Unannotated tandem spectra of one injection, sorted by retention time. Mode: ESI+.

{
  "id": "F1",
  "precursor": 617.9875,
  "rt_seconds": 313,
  "ms2": [[120.0814,4802],[147.0798,2084],[155.0973,1417],[199.1065,1406],[235.1193,3313],[244.1288,10000],[249.1012,1969],[266.1272,3843],[278.1482,2510],[296.1637,2365],[298.1768,1500],[341.1815,6606],[363.1824,3428],[367.2336,1459],[405.7196,1615],[419.7163,2052],[540.0076,3115],[594.3491,1479]]
}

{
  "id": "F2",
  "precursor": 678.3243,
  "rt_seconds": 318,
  "ms2": [[116.0708,2678],[183.1497,9492],[184.1525,1523],[211.1449,6558],[212.1475,1586],[229.1554,1559],[240.0401,872],[258.0512,4326],[325.1300,10000],[326.1312,3391],[326.2063,3130],[327.1347,695],[327.2094,903],[353.1242,7056],[354.1249,1912],[450.1750,1350],[527.2781,620],[563.2579,679]]
}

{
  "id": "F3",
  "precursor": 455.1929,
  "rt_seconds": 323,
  "ms2": [[130.0866,2092],[167.0610,2184],[172.1020,1890],[177.1748,1963],[185.0714,3137],[186.0736,1981],[195.0604,2788],[212.0852,2588],[213.0691,3357],[222.1118,1853],[226.0694,1743],[262.1344,1963],[278.0998,2367],[280.1456,10000],[281.1430,2166],[296.1041,7266],[297.1063,3320],[308.1370,2954]]
}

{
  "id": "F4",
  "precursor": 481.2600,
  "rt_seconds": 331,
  "ms2": [[88.0521,886],[110.0734,1255],[112.1144,932],[164.1128,828],[172.0965,1255],[211.1436,1162],[249.1215,851],[249.1528,1266],[266.1473,851],[270.0301,851],[294.1083,828],[305.1180,1001],[384.2506,875],[388.2118,875],[390.1333,851],[412.9912,920],[472.7474,806],[481.2634,10000]]
}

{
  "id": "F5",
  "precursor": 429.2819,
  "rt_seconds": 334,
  "ms2": [[103.0549,455],[110.0746,563],[130.0858,481],[133.0642,987],[149.0611,449],[153.0260,487],[165.0833,588],[172.0979,696],[192.1110,449],[198.1082,468],[209.9844,519],[267.1831,594],[330.2040,487],[331.1917,493],[387.2362,1398],[388.2378,702],[417.1387,474],[429.2821,10000]]
}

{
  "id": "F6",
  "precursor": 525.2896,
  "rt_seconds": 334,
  "ms2": [[87.0447,765],[116.0657,927],[119.0897,876],[128.8662,765],[147.1090,815],[148.1016,765],[197.1302,936],[197.1916,815],[226.1198,826],[229.1578,1088],[282.1467,967],[308.6704,775],[313.1709,806],[345.3681,866],[368.1248,765],[505.8483,795],[515.2353,815],[525.2886,10000]]
}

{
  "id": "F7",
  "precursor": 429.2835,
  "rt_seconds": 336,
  "ms2": [[102.0044,717],[110.0752,1135],[114.0573,809],[125.0366,698],[133.0656,1572],[172.0977,651],[188.1398,847],[227.9771,772],[231.1545,679],[249.0970,670],[255.0898,670],[276.1055,744],[367.1474,651],[387.2354,1898],[388.2390,837],[389.2882,754],[427.3712,1024],[429.2814,10000]]
}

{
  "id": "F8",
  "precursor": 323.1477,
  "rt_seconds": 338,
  "ms2": [[84.9613,1095],[91.0573,1110],[110.0699,1168],[113.0639,1095],[115.0083,1022],[120.0790,1036],[131.9970,1212],[135.0835,1066],[146.0553,1051],[162.0345,1022],[168.0353,1270],[181.1097,1036],[227.0733,1022],[233.1108,1445],[251.1283,2278],[275.1409,1080],[281.1812,1066],[323.1472,10000]]
}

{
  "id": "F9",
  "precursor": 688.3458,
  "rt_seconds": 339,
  "ms2": [[116.0744,1785],[120.0827,1946],[129.1021,1704],[136.0766,2620],[183.1518,9600],[184.1615,1704],[201.1319,1720],[211.1445,9033],[217.1247,1222],[268.0704,3794],[326.2048,4341],[327.2215,1962],[335.1506,10000],[336.1562,1929],[341.1793,1495],[363.1466,5464],[364.1511,2186],[460.2001,1366]]
}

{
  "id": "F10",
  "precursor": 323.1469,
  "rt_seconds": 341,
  "ms2": [[84.0894,1108],[99.0586,1185],[108.0272,1123],[120.0840,1647],[123.0595,1093],[129.1033,1200],[139.0331,1200],[149.0224,1138],[183.1197,1200],[197.8454,1307],[219.9306,1447],[225.1001,1877],[234.0404,1246],[251.1254,4768],[252.1274,1846],[282.0815,1108],[317.1031,1846],[323.1441,10000]]
}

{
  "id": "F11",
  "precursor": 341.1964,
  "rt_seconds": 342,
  "ms2": [[107.0481,1426],[107.0872,1466],[109.0295,1385],[126.0432,1526],[133.0425,1445],[153.9940,1426],[163.1082,1908],[167.0746,2651],[176.1204,1366],[181.1308,1366],[195.0887,5303],[207.0844,2329],[220.0898,1807],[222.1027,10000],[223.0546,1587],[223.1094,2710],[277.0859,1426],[339.1586,2571]]
}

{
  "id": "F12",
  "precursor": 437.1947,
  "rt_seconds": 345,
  "ms2": [[84.0439,4779],[98.9737,5295],[107.9653,5074],[133.1069,5808],[190.0614,5366],[204.0247,4853],[217.1204,4779],[227.0806,5366],[229.0348,4853],[249.0281,6321],[254.1074,4853],[288.0927,5074],[305.1780,4926],[319.0522,5513],[322.1746,4779],[324.6868,5074],[387.1914,5000],[437.1935,10000]]
}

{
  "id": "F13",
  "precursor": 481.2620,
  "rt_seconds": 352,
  "ms2": [[95.0736,962],[112.0516,975],[129.1053,1752],[172.0972,4861],[173.1000,1674],[186.1520,936],[211.1674,1528],[240.1653,1160],[241.0817,1251],[249.1175,936],[254.1003,2937],[257.1136,1041],[278.0433,975],[281.1277,922],[302.1679,962],[342.3719,1186],[375.7272,1094],[481.2621,10000]]
}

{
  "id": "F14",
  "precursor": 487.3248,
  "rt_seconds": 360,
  "ms2": [[84.0821,1447],[90.9804,1428],[97.9932,1337],[130.0672,1813],[142.9963,1373],[163.1470,1282],[178.0780,1392],[230.1190,1318],[247.1556,1337],[254.2148,1318],[255.1157,1410],[263.1585,1703],[289.1720,1337],[344.6854,1593],[349.7338,1355],[445.2758,1428],[460.2083,1300],[487.3249,10000]]
}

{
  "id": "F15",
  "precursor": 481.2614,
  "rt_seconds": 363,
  "ms2": [[86.0991,917],[124.9677,681],[141.9902,750],[172.0997,1755],[186.1167,1489],[204.1325,710],[242.0015,681],[248.0627,700],[249.2570,759],[254.0974,818],[265.1660,690],[272.1024,681],[277.1390,730],[286.1491,750],[354.2613,828],[387.2084,730],[445.8071,690],[481.2620,10000]]
}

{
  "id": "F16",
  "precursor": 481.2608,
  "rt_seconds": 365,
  "ms2": [[84.0454,857],[119.0854,773],[120.0802,753],[151.9485,804],[172.0950,2310],[197.1267,763],[211.0545,742],[229.0617,710],[229.1189,742],[246.1659,710],[247.0930,815],[254.0989,1672],[257.1293,710],[274.1061,721],[277.1223,1254],[325.1810,753],[351.1515,742],[481.2617,10000]]
}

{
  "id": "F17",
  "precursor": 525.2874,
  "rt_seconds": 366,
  "ms2": [[87.0422,688],[110.0696,713],[125.9738,590],[144.0677,615],[150.1039,582],[158.0866,565],[159.0901,541],[176.0832,623],[205.1273,557],[207.1794,557],[231.1208,557],[266.1241,1156],[267.1294,607],[269.1034,557],[280.1474,738],[350.0564,541],[394.1880,557],[525.2851,10000]]
}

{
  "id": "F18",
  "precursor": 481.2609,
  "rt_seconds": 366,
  "ms2": [[86.0934,565],[93.0702,605],[101.0588,573],[112.0913,565],[141.1291,685],[155.1305,589],[172.0943,1242],[173.1060,645],[181.0985,750],[183.0350,750],[234.0431,621],[252.1237,597],[254.1019,1226],[259.9832,573],[260.9327,605],[319.1864,589],[413.0197,621],[481.2594,10000]]
}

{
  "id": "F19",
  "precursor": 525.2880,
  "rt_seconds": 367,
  "ms2": [[110.0741,630],[116.0693,706],[147.0871,677],[164.9670,639],[217.0331,725],[224.0766,677],[229.0733,773],[297.1981,649],[301.1416,811],[315.1894,649],[317.0590,630],[320.0462,659],[329.0487,773],[329.0812,1069],[334.6973,668],[353.7742,630],[448.0332,706],[525.2867,10000]]
}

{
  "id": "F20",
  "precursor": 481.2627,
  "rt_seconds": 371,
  "ms2": [[87.0442,1173],[102.0566,849],[109.0295,827],[129.1001,916],[154.9526,793],[155.0293,961],[172.0957,1151],[183.1025,1218],[186.1124,861],[214.9333,838],[250.0359,905],[254.1000,1340],[269.1332,827],[287.1554,771],[317.2120,872],[368.1672,950],[396.4771,827],[481.2639,10000]]
}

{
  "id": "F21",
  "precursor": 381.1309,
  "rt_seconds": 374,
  "ms2": [[104.0586,997],[110.0718,1059],[121.1029,801],[133.0681,837],[145.1072,973],[168.1488,862],[182.0769,837],[183.0868,1035],[185.0745,899],[193.0633,801],[200.8996,801],[225.1292,801],[229.1525,801],[243.9510,923],[282.0988,813],[284.8667,825],[379.2420,1158],[381.1312,10000]]
}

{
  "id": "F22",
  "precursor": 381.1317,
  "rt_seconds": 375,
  "ms2": [[95.0854,898],[98.0348,1036],[155.0075,784],[185.0205,859],[199.2129,961],[212.0498,1327],[219.1710,834],[227.1081,834],[241.0383,822],[258.1639,999],[266.2265,809],[277.0140,872],[298.0672,809],[301.0486,1163],[303.1680,948],[315.1831,1605],[319.1843,809],[381.1317,10000]]
}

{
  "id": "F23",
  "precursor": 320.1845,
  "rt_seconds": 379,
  "ms2": [[91.0527,2058],[138.0982,2034],[189.0644,2494],[245.1218,4795],[260.0129,2469],[261.0772,2155],[263.1268,2349],[273.1531,2058],[279.0880,4988],[280.0928,2542],[281.1470,3147],[291.1278,2300],[297.1015,2058],[299.1248,2083],[299.1616,2034],[317.1429,10000],[318.1524,4939],[320.1814,2786]]
}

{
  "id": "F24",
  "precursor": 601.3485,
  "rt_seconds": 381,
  "ms2": [[130.0889,387],[172.1005,436],[172.1287,382],[180.0601,409],[194.0644,376],[317.1534,622],[323.1598,10000],[324.1635,1772],[325.1653,779],[326.1585,414],[335.1567,682],[339.1393,649],[343.1778,665],[353.1515,387],[361.1915,1364],[547.3006,474],[558.8049,420],[599.3174,431]]
}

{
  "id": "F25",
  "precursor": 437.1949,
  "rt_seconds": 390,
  "ms2": [[84.0805,2870],[87.0443,3056],[133.0658,2917],[135.0753,2870],[143.0179,3749],[150.0753,3702],[156.0858,3333],[164.9192,3380],[172.0999,5000],[193.0964,3286],[200.0918,2917],[212.0939,3796],[223.1293,4814],[239.1561,3056],[273.6955,3380],[341.1779,3148],[413.1586,3148],[437.1918,10000]]
}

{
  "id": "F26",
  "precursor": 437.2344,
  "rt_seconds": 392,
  "ms2": [[124.1227,873],[173.0061,900],[186.9832,887],[187.0158,1078],[198.0250,914],[207.9421,1023],[217.1221,1050],[229.0564,1050],[262.1297,941],[286.1902,914],[289.9113,914],[299.1664,1023],[303.1306,1010],[309.1502,1268],[367.1694,1010],[400.2034,1037],[435.2072,887],[437.2372,10000]]
}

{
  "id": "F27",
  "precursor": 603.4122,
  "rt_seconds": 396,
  "ms2": [[86.0981,665],[141.1085,695],[177.0482,897],[241.1834,646],[260.9404,685],[264.1710,695],[289.1538,695],[291.1244,665],[294.1406,685],[310.2788,1032],[311.2771,656],[317.8576,656],[321.2510,723],[333.2072,714],[352.6740,906],[366.1039,646],[505.0370,704],[603.4083,10000]]
}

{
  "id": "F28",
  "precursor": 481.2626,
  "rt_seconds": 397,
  "ms2": [[86.0975,964],[130.0869,856],[149.1248,771],[163.1018,880],[172.0950,1964],[187.1219,819],[229.0023,759],[237.0064,795],[237.0462,940],[254.0985,1036],[272.1556,807],[315.0499,795],[315.1805,819],[335.0852,771],[400.7088,1036],[479.2373,1012],[479.2780,856],[481.2637,10000]]
}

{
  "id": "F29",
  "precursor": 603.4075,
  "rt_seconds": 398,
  "ms2": [[106.0512,644],[118.0619,677],[127.0924,570],[129.1059,611],[144.9812,545],[172.1011,619],[172.9068,677],[175.0463,570],[179.0214,727],[254.1108,562],[276.0355,594],[310.2743,743],[337.1112,768],[359.0824,562],[375.1732,578],[397.2305,586],[473.3420,553],[603.4089,10000]]
}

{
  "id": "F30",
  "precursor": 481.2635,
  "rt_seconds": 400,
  "ms2": [[83.0881,901],[90.9787,797],[95.0116,755],[141.1059,944],[149.1037,1080],[157.0158,744],[172.0985,1017],[188.1078,839],[228.1454,723],[231.0610,692],[267.0473,765],[291.1578,797],[324.3146,922],[332.9629,723],[381.2730,776],[395.2871,755],[401.6676,692],[481.2630,10000]]
}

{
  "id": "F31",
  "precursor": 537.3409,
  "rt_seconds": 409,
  "ms2": [[98.0361,424],[116.9672,356],[133.0864,368],[159.0802,379],[172.0965,634],[177.0639,435],[178.0572,351],[200.1019,351],[211.0608,356],[240.1471,407],[254.0904,413],[285.8640,549],[337.2643,402],[380.2106,368],[421.8383,407],[481.2695,532],[506.1987,356],[537.3422,10000]]
}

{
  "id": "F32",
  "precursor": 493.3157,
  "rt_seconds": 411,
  "ms2": [[83.9110,1137],[88.0506,1315],[165.1414,904],[172.0995,1589],[174.0980,1082],[217.1209,931],[223.0996,1411],[233.0354,1000],[235.0669,931],[249.1068,931],[292.1119,1000],[299.1661,959],[327.1454,945],[376.2364,904],[382.2015,959],[421.1933,1137],[469.2120,1000],[493.3145,10000]]
}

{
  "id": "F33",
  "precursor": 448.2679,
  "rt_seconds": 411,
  "ms2": [[98.0367,1909],[112.0475,1694],[138.0601,1647],[145.0984,1766],[156.0772,2744],[162.0143,1766],[258.8636,1622],[260.0066,1814],[276.1223,2578],[319.1876,1599],[328.0377,2004],[336.1355,2578],[336.1882,1647],[345.0182,1719],[378.2015,2219],[388.2455,2959],[445.3157,2339],[448.2679,10000]]
}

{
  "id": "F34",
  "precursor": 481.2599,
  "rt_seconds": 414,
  "ms2": [[111.0438,1018],[131.9809,806],[159.0950,716],[172.0970,850],[174.0978,693],[178.0940,671],[212.1390,671],[214.0135,682],[285.1716,739],[293.1656,716],[297.7681,817],[300.2084,727],[316.1792,850],[326.2180,727],[342.1549,671],[415.2335,772],[421.3315,682],[481.2633,10000]]
}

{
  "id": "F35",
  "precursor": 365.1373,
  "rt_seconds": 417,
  "ms2": [[93.0688,889],[95.0874,1501],[109.1031,864],[159.0127,851],[169.0318,851],[183.0736,1001],[207.1577,826],[214.8787,901],[219.0451,1139],[240.1228,876],[257.1431,826],[275.1554,876],[297.1924,826],[301.1538,826],[305.1609,1627],[329.2045,889],[347.1734,814],[365.1380,10000]]
}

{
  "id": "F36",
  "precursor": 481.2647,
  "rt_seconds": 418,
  "ms2": [[101.1053,1020],[170.1008,1113],[172.0986,1005],[194.2005,912],[211.1478,912],[223.1505,897],[249.9614,1082],[266.1586,974],[294.1851,943],[325.2110,943],[326.8297,1036],[360.9196,912],[385.0404,1190],[387.0792,958],[388.0379,974],[407.8252,943],[479.2534,1205],[481.2657,10000]]
}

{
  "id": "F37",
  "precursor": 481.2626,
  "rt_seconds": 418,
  "ms2": [[87.0464,657],[119.0903,761],[159.0103,609],[172.0976,637],[173.1032,619],[188.1105,837],[227.2223,580],[232.0751,590],[249.1168,580],[268.0203,609],[269.1409,628],[316.1026,714],[337.1227,580],[356.2523,609],[356.9955,809],[380.1610,590],[479.2646,1865],[481.2635,10000]]
}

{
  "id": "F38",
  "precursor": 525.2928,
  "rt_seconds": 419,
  "ms2": [[151.1270,657],[158.0842,1075],[189.0140,732],[207.1034,695],[211.0939,1075],[212.0356,780],[218.1331,771],[252.1284,657],[254.1038,666],[280.1546,989],[298.1626,723],[301.2333,647],[312.1809,1113],[335.1966,676],[336.1827,666],[496.2092,637],[514.3090,666],[525.2917,10000]]
}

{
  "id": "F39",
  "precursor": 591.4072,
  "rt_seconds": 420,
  "ms2": [[111.0442,432],[111.0798,354],[141.0661,365],[142.9398,360],[174.0878,354],[186.9888,360],[207.0747,376],[254.0938,349],[255.1070,371],[268.0591,354],[291.1924,924],[308.9094,410],[365.1342,869],[493.2907,387],[501.7904,437],[525.2869,387],[542.2166,393],[591.4098,10000]]
}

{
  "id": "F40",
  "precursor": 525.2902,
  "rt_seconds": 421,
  "ms2": [[85.1044,934],[91.0756,823],[102.0595,845],[133.0889,1434],[148.1170,790],[154.0192,812],[162.0880,1135],[183.1516,1279],[223.1445,756],[224.1472,734],[254.1063,890],[295.1951,845],[314.2285,812],[325.1966,756],[334.8634,779],[350.3338,845],[442.7793,756],[525.2908,10000]]
}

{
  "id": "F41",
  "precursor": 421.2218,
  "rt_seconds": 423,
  "ms2": [[118.9731,477],[121.1009,485],[149.0254,454],[177.0509,848],[222.1154,561],[227.1293,667],[241.0972,477],[252.8895,485],[254.1080,538],[267.1238,523],[291.2297,462],[299.1937,553],[301.2262,538],[317.2003,477],[337.0276,545],[379.2544,470],[385.2276,508],[421.2197,10000]]
}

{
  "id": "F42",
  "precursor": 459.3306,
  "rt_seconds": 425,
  "ms2": [[93.0707,295],[109.0673,224],[165.1033,255],[172.0957,489],[186.9915,224],[212.9134,244],[236.0710,231],[243.0765,228],[299.2079,299],[300.7123,231],[310.3224,231],[313.2004,272],[323.1852,228],[389.2919,224],[403.2097,241],[419.4661,234],[424.0832,255],[459.3306,10000]]
}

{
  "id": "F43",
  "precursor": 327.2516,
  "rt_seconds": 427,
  "ms2": [[95.0854,1299],[123.0820,1450],[136.9321,906],[143.0847,952],[149.0273,1057],[189.0412,906],[201.1141,967],[215.9785,1768],[223.0732,1042],[231.1038,982],[257.8734,1057],[286.0391,1027],[293.1426,891],[301.0882,891],[301.8716,922],[308.2354,1027],[322.3708,1118],[327.2486,10000]]
}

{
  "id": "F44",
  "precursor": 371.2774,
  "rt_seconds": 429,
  "ms2": [[91.0567,1580],[97.0983,1274],[119.0843,1365],[133.0844,1077],[146.0124,1365],[149.1298,1382],[161.1379,1167],[206.0976,1113],[223.1535,1149],[232.1174,1113],[232.1689,1131],[237.1872,1203],[259.1232,2262],[299.0670,1149],[305.0436,1095],[305.1652,1274],[366.2602,1508],[371.2781,10000]]
}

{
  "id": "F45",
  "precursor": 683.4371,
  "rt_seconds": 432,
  "ms2": [[123.1130,452],[155.0771,472],[248.1358,512],[294.2706,485],[302.8606,545],[312.1428,425],[333.2035,425],[358.2549,472],[406.2562,458],[408.1929,425],[433.0834,425],[437.1344,479],[467.2000,1110],[476.0888,452],[567.0455,591],[591.6462,425],[607.3665,551],[683.4373,10000]]
}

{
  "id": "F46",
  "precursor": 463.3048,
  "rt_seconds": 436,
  "ms2": [[47.9035,417],[111.0422,393],[120.0881,441],[123.0512,459],[142.0667,465],[156.0792,727],[172.0992,429],[184.0811,441],[186.0902,483],[188.0397,435],[193.0914,399],[215.0933,518],[251.1415,441],[336.2438,465],[348.1498,393],[364.1255,417],[377.1955,489],[463.3049,10000]]
}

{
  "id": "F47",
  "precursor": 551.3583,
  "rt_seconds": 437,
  "ms2": [[123.1130,635],[144.0686,597],[153.0637,663],[164.9324,805],[170.9939,644],[172.0926,1061],[179.0776,625],[186.1148,663],[199.0954,975],[209.0562,710],[261.1881,663],[268.1147,625],[301.1418,956],[345.2351,1061],[470.3119,616],[492.3010,720],[538.7003,654],[551.3567,10000]]
}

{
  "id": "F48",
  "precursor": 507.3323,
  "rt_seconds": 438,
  "ms2": [[130.0928,702],[133.1074,528],[138.0628,568],[164.9196,576],[172.0988,789],[190.1773,678],[214.1207,513],[217.1225,521],[243.1215,521],[249.1075,804],[285.9789,591],[289.1035,536],[363.1779,631],[367.1854,576],[394.2379,505],[421.2130,797],[505.2281,836],[507.3322,10000]]
}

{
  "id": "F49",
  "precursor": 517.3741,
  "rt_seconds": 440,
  "ms2": [[95.0526,425],[107.9678,404],[158.0839,346],[172.0962,729],[184.8883,336],[227.0994,367],[232.0660,331],[240.0836,341],[248.0481,320],[255.1548,341],[279.2114,394],[299.1496,404],[301.1425,525],[302.1409,336],[310.2351,320],[349.2744,352],[457.0642,346],[517.3737,10000]]
}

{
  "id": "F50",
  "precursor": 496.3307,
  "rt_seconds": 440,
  "ms2": [[89.0613,1483],[158.9691,685],[172.0941,1121],[217.0785,716],[258.1993,726],[267.1585,716],[268.1179,1069],[276.1053,737],[308.1519,674],[323.1568,830],[332.2171,685],[339.2224,799],[409.2496,768],[437.2428,789],[447.2972,892],[479.2503,1141],[494.3114,737],[496.3339,10000]]
}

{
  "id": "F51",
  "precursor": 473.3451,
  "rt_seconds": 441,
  "ms2": [[87.0417,361],[115.0747,377],[117.0965,361],[164.9247,371],[172.1005,1130],[173.1324,441],[175.1333,345],[185.1200,366],[217.0961,414],[254.0891,538],[296.0463,345],[301.1419,414],[305.1514,393],[327.2361,447],[339.2209,614],[362.1821,506],[430.1649,355],[473.3475,10000]]
}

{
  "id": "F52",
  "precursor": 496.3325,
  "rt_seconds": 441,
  "ms2": [[114.0938,1149],[148.8654,1036],[174.1378,1100],[181.1219,1036],[189.0960,1068],[216.1335,1052],[232.1034,1036],[232.1224,1068],[271.1796,1278],[282.1219,1181],[301.1367,1472],[322.1635,2622],[389.2599,1505],[447.2863,1068],[455.4126,1116],[461.4562,1068],[494.2989,1877],[496.3306,10000]]
}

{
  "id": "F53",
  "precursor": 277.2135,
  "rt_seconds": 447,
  "ms2": [[76.0109,506],[91.0662,619],[93.0325,823],[96.8655,464],[97.9898,401],[103.9737,450],[121.0291,1610],[122.0279,408],[129.0408,415],[149.0249,10000],[150.0289,1329],[167.0350,401],[171.0902,464],[196.0583,401],[206.1578,422],[257.2709,422],[275.2771,478],[277.2176,429]]
}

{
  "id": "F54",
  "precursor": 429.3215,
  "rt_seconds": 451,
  "ms2": [[88.0919,269],[105.0752,328],[130.0906,541],[149.8518,348],[156.1111,300],[187.1522,249],[203.1038,249],[234.2148,261],[301.1645,257],[310.1933,257],[311.2963,1707],[312.2131,265],[312.2999,790],[334.1004,249],[341.2524,284],[343.2212,273],[347.2715,249],[429.3207,10000]]
}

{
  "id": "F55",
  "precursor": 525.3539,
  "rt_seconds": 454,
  "ms2": [[106.0473,346],[159.1207,346],[172.0992,1005],[176.0791,375],[212.0965,317],[249.1090,424],[254.1041,375],[255.1563,444],[283.2024,361],[283.2693,317],[297.2405,361],[312.9336,322],[327.2259,356],[373.2323,331],[447.2954,322],[490.9366,327],[502.9628,317],[525.3536,10000]]
}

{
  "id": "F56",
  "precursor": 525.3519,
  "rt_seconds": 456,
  "ms2": [[120.9938,410],[164.9333,431],[172.0968,979],[175.1371,559],[181.0247,394],[188.9868,564],[227.1115,484],[237.1261,559],[292.0991,388],[297.2455,479],[304.1870,373],[327.2218,734],[332.2173,351],[371.2437,447],[389.2446,740],[447.2978,484],[505.3213,463],[525.3532,10000]]
}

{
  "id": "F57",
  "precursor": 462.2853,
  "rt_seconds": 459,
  "ms2": [[104.8796,1150],[106.9683,1118],[121.1009,1326],[130.0724,1134],[181.1236,2908],[190.1304,2124],[207.2665,1246],[208.1366,3210],[209.1372,2268],[229.1109,1246],[234.1540,1182],[290.1405,2141],[291.2095,1246],[343.2204,1790],[350.1552,2571],[402.2637,3833],[403.2680,1885],[462.2838,10000]]
}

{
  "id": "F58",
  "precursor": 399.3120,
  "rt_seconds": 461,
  "ms2": [[129.0135,652],[129.9091,624],[147.0133,503],[157.1034,577],[172.1031,549],[185.0815,522],[203.1376,568],[210.9659,680],[211.0554,531],[217.1692,531],[218.2074,531],[246.1295,559],[251.0342,559],[254.1555,605],[320.2651,633],[370.3343,568],[397.2385,726],[399.3091,10000]]
}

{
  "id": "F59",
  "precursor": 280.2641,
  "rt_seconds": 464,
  "ms2": [[95.0844,1270],[96.0883,826],[105.0690,1342],[105.0853,934],[109.0653,731],[109.1109,754],[116.0641,874],[119.0859,1138],[121.0320,2216],[147.1218,1234],[149.0246,10000],[150.0267,731],[150.0537,862],[150.0927,731],[172.9149,767],[175.0676,754],[201.0550,778],[208.1402,790]]
}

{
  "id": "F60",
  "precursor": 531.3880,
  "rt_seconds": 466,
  "ms2": [[71.9640,953],[87.0427,840],[128.9594,772],[175.0887,760],[193.0334,670],[220.9971,659],[254.1058,1510],[273.9593,715],[278.1637,931],[281.0088,659],[293.1778,659],[308.8922,692],[424.2473,783],[437.7039,681],[462.3919,670],[466.3885,715],[529.3387,1089],[531.3884,10000]]
}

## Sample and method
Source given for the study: environmental samples
Mass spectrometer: maXis
Study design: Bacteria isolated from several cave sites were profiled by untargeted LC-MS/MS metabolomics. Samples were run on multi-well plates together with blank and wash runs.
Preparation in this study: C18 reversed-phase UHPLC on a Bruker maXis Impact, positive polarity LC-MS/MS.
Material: bacterial isolate
Setting: cave
Project: Cave Bacteria Metabolic Profiling
Accession: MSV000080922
